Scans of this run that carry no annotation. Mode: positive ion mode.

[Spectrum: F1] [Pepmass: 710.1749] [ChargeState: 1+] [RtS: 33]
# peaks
(252.0511, 23)
(481.1131, 100)
(710.1754, 42)

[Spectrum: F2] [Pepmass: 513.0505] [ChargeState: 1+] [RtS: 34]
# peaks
(230.0695, 3)
(283.9885, 17)
(409.0021, 4)
(421.0037, 18)
(447.0197, 3)
(464.0179, 2)
(477.0273, 1)
(482.0259, 7)
(495.0393, 5)
(513.0508, 100)

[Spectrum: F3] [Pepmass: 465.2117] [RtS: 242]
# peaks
(419.2064, 19)
(437.2158, 4)
(438.1998, 12)
(465.2113, 100)

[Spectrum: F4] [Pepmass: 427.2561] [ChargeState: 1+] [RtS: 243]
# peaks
(128.0696, 4)
(140.0709, 3)
(182.1541, 4)
(210.1489, 100)
(227.1759, 9)
(228.1597, 7)
(255.1698, 18)
(272.1973, 3)
(337.2120, 52)
(354.2391, 23)
(382.2348, 21)
(427.2577, 6)

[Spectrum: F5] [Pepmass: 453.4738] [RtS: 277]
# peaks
(182.1535, 12)
(209.1643, 28)
(210.1499, 86)
(227.1740, 18)
(228.1601, 21)
(276.7286, 44)
(326.2805, 8)
(331.2548, 22)
(340.2584, 37)
(343.3048, 30)
(380.8080, 14)
(389.8120, 100)
(435.3342, 19)
(444.3405, 69)

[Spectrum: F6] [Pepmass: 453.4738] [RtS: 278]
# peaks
(182.1538, 12)
(209.1655, 15)
(210.1489, 94)
(227.1754, 22)
(228.1598, 16)
(276.7277, 42)
(331.2527, 13)
(336.2272, 14)
(337.2122, 15)
(340.2601, 32)
(343.3052, 25)
(389.8126, 100)
(435.3322, 12)
(444.3386, 60)

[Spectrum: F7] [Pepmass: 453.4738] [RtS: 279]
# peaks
(209.1642, 14)
(210.1488, 50)
(211.1517, 32)
(227.1772, 23)
(276.7278, 23)
(277.2279, 19)
(336.2262, 11)
(337.2181, 15)
(340.7614, 27)
(343.3078, 16)
(389.8125, 21)
(390.3139, 100)
(435.8330, 11)
(444.8408, 73)

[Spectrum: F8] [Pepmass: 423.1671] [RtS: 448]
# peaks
(189.0287, 24)
(257.1281, 41)
(423.1674, 100)

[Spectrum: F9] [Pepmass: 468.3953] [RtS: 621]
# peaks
(133.0854, 19)
(177.1119, 15)
(239.1513, 4)
(283.1751, 62)
(311.2937, 17)
(328.3207, 19)
(368.3288, 5)
(368.3526, 100)
(412.3792, 4)

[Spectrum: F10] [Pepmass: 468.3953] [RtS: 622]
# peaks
(133.0860, 38)
(177.1117, 29)
(195.1232, 7)
(239.1492, 7)
(283.1753, 100)
(311.2945, 20)
(328.3213, 14)
(368.3525, 93)

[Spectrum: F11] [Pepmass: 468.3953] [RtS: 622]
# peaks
(133.0858, 35)
(177.1121, 23)
(195.1228, 6)
(221.1388, 4)
(239.1498, 5)
(283.1753, 100)
(311.2944, 10)
(328.3216, 11)
(368.3522, 47)
(412.3777, 2)

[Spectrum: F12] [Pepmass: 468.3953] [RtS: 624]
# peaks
(133.0856, 43)
(177.1118, 26)
(195.1232, 6)
(221.1363, 2)
(239.1493, 6)
(283.1751, 100)
(311.2935, 9)
(328.3207, 7)
(368.3530, 40)

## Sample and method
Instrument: Shimadzu 9030 QTOF mass spectrometer
This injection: run type: medium control; dose: 100 µM; medium: minimal medium agar with 1% glycerol, 0.5% mannitol, 25 mM TES; treatment: catechol; time: 5 days
Project: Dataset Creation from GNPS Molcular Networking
